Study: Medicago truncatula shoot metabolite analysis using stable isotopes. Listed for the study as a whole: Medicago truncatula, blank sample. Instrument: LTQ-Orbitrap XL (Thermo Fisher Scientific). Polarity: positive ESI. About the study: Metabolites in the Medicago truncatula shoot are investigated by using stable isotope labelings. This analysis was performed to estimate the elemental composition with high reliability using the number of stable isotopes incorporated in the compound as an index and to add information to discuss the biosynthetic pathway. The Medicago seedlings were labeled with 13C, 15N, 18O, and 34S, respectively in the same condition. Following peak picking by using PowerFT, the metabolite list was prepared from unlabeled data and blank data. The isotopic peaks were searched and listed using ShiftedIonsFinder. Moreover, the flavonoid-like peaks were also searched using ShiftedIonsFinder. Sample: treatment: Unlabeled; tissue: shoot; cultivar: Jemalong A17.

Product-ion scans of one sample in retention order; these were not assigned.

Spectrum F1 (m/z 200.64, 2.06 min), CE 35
(152.38 1000)

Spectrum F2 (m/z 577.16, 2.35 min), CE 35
(532.56 1000)

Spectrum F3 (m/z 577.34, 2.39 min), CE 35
(1351.88 1000)

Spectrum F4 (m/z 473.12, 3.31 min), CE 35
(207.18 478)
(314.99 1000)

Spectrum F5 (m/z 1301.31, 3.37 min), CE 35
(917.29 1000)

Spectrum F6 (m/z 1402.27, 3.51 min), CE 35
(717.74 1000)

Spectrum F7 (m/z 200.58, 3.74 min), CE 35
(151.10 1000)

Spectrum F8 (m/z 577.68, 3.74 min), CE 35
(560.38 1000)

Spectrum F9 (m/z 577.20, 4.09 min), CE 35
(479.48 1000)

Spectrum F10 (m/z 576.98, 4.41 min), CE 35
(452.72 1000)

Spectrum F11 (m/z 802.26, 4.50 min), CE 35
(754.67 1000)

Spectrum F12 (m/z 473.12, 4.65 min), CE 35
(346.17 1000)

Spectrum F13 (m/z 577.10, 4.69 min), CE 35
(201.32 1000)

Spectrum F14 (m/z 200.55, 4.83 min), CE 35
(125.24 1000)

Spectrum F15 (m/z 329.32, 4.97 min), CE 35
(256.11 156)
(256.89 141)
(258.00 235)
(283.85 232)
(284.99 154)
(293.40 150)
(310.11 227)
(311.20 1000)
(312.17 183)
(329.15 340)

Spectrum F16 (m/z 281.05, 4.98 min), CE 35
(249.12 65)
(265.11 1000)
(266.11 27)
(267.14 28)

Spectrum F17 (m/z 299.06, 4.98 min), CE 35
(138.99 267)
(159.14 399)
(226.94 342)
(253.56 452)
(255.14 661)
(258.60 340)
(262.99 444)
(263.76 292)
(281.14 1000)
(289.86 385)

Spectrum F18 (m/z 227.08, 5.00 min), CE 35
(127.13 445)
(170.16 830)
(181.05 219)
(183.18 541)
(184.21 482)
(199.14 1000)
(209.24 992)
(211.23 319)
(213.12 485)
(219.27 276)

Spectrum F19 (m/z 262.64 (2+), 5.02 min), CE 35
(217.03 465)
(217.94 809)
(219.95 1000)
(221.02 581)
(222.09 520)
(235.94 676)
(238.61 547)
(244.08 464)
(245.15 669)
(393.44 476)

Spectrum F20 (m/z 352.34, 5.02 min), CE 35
(127.07 37)
(311.25 253)
(312.39 909)
(329.25 436)
(330.15 1000)
(335.10 26)

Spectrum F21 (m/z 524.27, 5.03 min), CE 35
(288.24 455)
(376.48 287)
(453.21 436)
(455.80 395)
(477.96 851)
(478.87 273)
(495.80 309)
(505.79 1000)
(506.90 684)
(509.15 326)

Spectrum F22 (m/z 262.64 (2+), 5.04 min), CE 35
(207.19 117)
(217.06 366)
(219.23 342)
(221.04 116)
(222.12 323)
(235.12 541)
(238.72 219)
(245.20 1000)
(249.21 133)
(393.38 306)

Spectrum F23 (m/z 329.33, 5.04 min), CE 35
(199.01 144)
(214.92 392)
(216.32 67)
(283.17 460)
(284.32 70)
(287.78 191)
(300.85 193)
(305.70 50)
(311.21 1000)
(329.22 302)

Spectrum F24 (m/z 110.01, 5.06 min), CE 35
(65.91 1000)
(68.89 160)
(81.97 661)
(89.41 290)
(98.44 225)
(99.98 21)
(107.22 24)

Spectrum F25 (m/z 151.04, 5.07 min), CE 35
(109.96 1000)
(127.87 64)
(133.02 46)

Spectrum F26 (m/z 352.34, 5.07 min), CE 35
(127.10 28)
(307.23 80)
(311.55 192)
(312.30 876)
(329.56 409)
(330.22 1000)
(335.15 66)

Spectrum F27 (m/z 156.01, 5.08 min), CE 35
(109.97 1000)
(127.86 93)

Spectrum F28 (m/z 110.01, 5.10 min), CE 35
(65.90 1000)
(66.83 24)
(68.91 142)
(81.94 614)
(89.48 328)
(98.42 248)

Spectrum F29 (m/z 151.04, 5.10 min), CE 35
(109.94 1000)
(127.98 87)
(133.02 78)

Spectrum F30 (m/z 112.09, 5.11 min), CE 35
(68.03 50)
(82.99 71)
(83.99 57)
(91.42 37)
(94.98 1000)
(100.48 36)

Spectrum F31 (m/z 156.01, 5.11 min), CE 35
(109.96 1000)
(127.97 93)

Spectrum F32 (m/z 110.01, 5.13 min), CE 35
(65.89 1000)
(66.91 22)
(69.00 152)
(81.91 715)
(89.48 347)
(98.48 279)
(100.02 21)
(107.48 28)

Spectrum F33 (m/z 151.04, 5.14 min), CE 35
(109.95 1000)
(127.97 82)
(132.99 88)

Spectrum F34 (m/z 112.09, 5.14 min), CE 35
(67.92 61)
(82.99 58)
(83.99 48)
(91.56 34)
(94.94 1000)
(100.37 47)

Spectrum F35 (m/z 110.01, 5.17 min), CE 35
(65.89 1000)
(68.98 147)
(81.91 810)
(89.47 421)
(98.36 290)
(99.85 39)
(107.39 20)

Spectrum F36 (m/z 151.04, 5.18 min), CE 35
(89.00 23)
(105.03 21)
(109.94 1000)
(123.01 23)
(127.95 94)
(133.02 121)

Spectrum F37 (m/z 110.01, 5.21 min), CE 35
(65.98 1000)
(68.96 163)
(81.95 757)
(89.49 353)
(98.38 300)
(99.96 22)
(107.33 25)

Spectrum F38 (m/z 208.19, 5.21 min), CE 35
(162.05 117)
(163.14 119)
(166.97 1000)
(180.30 115)
(185.01 404)
(187.52 59)
(190.04 353)
(191.11 173)
(193.25 60)
(208.07 55)

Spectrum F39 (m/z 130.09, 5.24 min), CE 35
(83.97 1000)

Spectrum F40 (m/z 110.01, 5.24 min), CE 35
(66.02 1000)
(67.02 23)
(68.91 158)
(81.87 770)
(89.41 497)
(98.46 352)
(107.36 33)

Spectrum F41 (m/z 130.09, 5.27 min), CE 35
(83.96 1000)

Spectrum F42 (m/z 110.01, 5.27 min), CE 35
(65.90 1000)
(66.98 22)
(68.88 160)
(81.94 757)
(89.48 572)
(98.38 293)
(99.94 31)
(107.38 36)

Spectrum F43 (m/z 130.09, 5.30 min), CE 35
(83.98 1000)

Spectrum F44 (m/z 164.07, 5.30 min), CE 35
(102.09 1000)

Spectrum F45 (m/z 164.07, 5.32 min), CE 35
(101.98 1000)

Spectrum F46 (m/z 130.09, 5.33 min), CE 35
(83.97 1000)

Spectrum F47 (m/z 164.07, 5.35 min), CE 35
(101.95 1000)

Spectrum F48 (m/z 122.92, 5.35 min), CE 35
(57.05 317)
(66.84 160)
(73.69 148)
(79.04 97)
(81.09 1000)
(82.08 436)
(94.14 152)
(94.95 990)
(105.02 244)
(122.66 260)

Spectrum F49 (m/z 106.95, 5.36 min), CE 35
(62.95 37)
(79.00 934)
(86.61 132)
(88.93 1000)
(91.03 120)
(97.12 67)

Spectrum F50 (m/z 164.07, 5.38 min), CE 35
(101.99 1000)

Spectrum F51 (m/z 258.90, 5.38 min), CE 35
(122.89 1000)
(190.88 765)

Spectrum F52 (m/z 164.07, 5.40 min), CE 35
(102.04 1000)

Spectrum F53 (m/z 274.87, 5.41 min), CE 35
(122.88 345)
(190.96 1000)
(206.87 625)

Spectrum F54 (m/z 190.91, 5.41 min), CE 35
(122.86 1000)

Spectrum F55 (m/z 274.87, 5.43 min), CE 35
(122.91 337)
(190.92 1000)
(206.90 618)

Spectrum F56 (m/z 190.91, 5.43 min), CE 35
(122.86 1000)

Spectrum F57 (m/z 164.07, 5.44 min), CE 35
(101.98 1000)

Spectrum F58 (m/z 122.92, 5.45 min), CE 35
(94.07 452)
(95.04 796)
(95.88 321)
(104.94 420)
(122.86 1000)

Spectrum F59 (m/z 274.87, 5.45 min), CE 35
(122.86 349)
(190.93 1000)
(206.86 569)

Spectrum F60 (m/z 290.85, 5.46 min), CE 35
(123.00 29)
(206.90 1000)

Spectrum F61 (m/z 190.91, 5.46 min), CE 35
(122.87 1000)

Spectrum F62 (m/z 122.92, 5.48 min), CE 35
(81.13 163)
(81.86 274)
(94.86 1000)

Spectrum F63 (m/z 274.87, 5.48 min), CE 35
(122.93 326)
(190.86 1000)
(206.87 559)

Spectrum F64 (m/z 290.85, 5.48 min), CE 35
(122.88 33)
(206.90 1000)

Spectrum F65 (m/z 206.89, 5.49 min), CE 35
(122.87 1000)

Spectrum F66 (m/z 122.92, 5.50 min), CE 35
(88.96 349)
(95.11 1000)
(95.89 193)
(113.07 462)

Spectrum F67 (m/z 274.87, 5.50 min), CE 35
(122.90 347)
(190.91 1000)
(206.87 587)

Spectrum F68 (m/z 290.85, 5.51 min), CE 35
(122.87 30)
(206.83 1000)

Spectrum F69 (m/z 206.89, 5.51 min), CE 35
(122.91 1000)

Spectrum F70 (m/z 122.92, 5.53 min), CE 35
(81.21 392)
(94.98 1000)

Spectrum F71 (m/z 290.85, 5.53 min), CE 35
(122.89 37)
(206.88 1000)

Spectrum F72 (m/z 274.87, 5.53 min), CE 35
(122.92 326)
(190.93 1000)
(206.86 558)

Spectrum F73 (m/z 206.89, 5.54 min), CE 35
(122.99 1000)

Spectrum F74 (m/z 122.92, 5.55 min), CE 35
(78.93 1000)
(81.00 373)
(82.06 593)
(122.82 187)

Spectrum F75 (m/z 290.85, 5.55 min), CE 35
(122.90 34)
(206.80 1000)

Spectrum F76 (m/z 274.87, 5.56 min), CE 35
(122.97 337)
(190.93 1000)
(206.88 591)

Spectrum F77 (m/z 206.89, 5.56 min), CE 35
(122.96 1000)

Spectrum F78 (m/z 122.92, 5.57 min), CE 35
(57.11 1000)
(80.84 904)
(95.12 689)
(122.99 910)

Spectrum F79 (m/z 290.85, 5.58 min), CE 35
(122.91 35)
(206.88 1000)

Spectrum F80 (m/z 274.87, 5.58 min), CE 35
(122.89 354)
(190.93 1000)
(206.82 566)

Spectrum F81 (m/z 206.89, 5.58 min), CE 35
(122.97 1000)

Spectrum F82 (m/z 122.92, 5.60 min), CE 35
(55.02 1000)
(94.77 423)
(122.99 617)

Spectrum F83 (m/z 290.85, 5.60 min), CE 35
(122.99 26)
(206.87 1000)

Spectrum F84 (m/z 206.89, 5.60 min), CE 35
(122.88 1000)

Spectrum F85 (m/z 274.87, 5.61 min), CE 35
(122.88 321)
(190.92 1000)
(206.84 544)

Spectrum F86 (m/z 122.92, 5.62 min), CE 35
(104.94 1000)

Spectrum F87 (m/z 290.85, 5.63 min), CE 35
(122.97 32)
(206.88 1000)

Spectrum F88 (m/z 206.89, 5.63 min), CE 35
(122.87 1000)

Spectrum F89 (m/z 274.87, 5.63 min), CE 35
(122.86 332)
(190.94 1000)
(206.82 546)

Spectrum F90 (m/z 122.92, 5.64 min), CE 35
(88.01 1000)
(95.97 288)

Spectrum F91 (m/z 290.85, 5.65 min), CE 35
(122.88 38)
(206.86 1000)

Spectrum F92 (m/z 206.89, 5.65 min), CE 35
(122.92 1000)

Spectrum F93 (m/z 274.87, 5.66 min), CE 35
(122.89 335)
(190.90 1000)
(206.91 564)

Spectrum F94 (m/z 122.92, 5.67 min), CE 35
(123.05 1000)

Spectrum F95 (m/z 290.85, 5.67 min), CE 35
(122.96 30)
(206.88 1000)

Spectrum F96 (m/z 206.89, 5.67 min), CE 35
(122.97 1000)

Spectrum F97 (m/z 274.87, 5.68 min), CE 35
(122.89 330)
(190.91 1000)
(206.87 549)

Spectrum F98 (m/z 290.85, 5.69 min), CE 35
(122.94 33)
(206.88 1000)

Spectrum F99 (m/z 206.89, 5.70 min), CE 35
(122.91 1000)

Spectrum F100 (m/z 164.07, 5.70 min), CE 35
(102.01 1000)

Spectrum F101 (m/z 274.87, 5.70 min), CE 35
(122.98 351)
(190.89 1000)
(206.94 583)

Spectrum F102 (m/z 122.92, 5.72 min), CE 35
(67.28 114)
(79.04 222)
(92.96 455)
(93.88 65)
(105.27 267)
(108.10 138)
(114.40 1000)
(122.96 182)

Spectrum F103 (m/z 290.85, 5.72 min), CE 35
(122.90 33)
(206.86 1000)

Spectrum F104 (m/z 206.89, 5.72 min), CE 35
(122.88 1000)

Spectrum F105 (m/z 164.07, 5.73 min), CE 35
(102.01 1000)

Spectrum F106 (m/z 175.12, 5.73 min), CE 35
(59.93 469)
(70.05 95)
(112.04 58)
(114.07 39)
(115.10 35)
(116.05 558)
(130.06 404)
(140.09 33)
(157.09 713)
(158.09 1000)

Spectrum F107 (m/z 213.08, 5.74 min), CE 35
(195.06 167)
(196.07 1000)

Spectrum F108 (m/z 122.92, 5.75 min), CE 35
(70.36 263)
(95.00 178)
(114.23 1000)

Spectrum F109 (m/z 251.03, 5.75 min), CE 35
(118.91 237)
(191.09 1000)
(209.06 571)
(232.97 47)
(234.15 75)

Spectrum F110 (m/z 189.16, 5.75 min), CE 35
(59.99 186)
(84.00 88)
(130.04 1000)

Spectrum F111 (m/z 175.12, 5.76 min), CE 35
(59.95 475)
(69.95 109)
(112.04 76)
(115.17 37)
(116.10 597)
(117.12 42)
(130.03 381)
(157.16 645)
(158.14 1000)
(159.19 80)

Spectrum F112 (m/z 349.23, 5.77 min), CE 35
(175.17 1000)

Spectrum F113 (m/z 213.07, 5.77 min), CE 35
(195.13 176)
(196.08 1000)

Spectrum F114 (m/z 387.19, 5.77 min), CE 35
(196.08 107)
(213.09 1000)

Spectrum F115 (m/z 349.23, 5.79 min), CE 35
(175.16 1000)

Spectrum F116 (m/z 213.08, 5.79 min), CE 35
(195.09 166)
(196.05 1000)

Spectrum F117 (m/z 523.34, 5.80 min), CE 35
(175.18 252)
(349.05 1000)

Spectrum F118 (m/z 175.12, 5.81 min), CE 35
(59.95 498)
(70.01 104)
(112.06 71)
(114.10 37)
(116.01 661)
(117.00 40)
(130.18 372)
(157.16 729)
(158.08 1000)
(159.18 94)
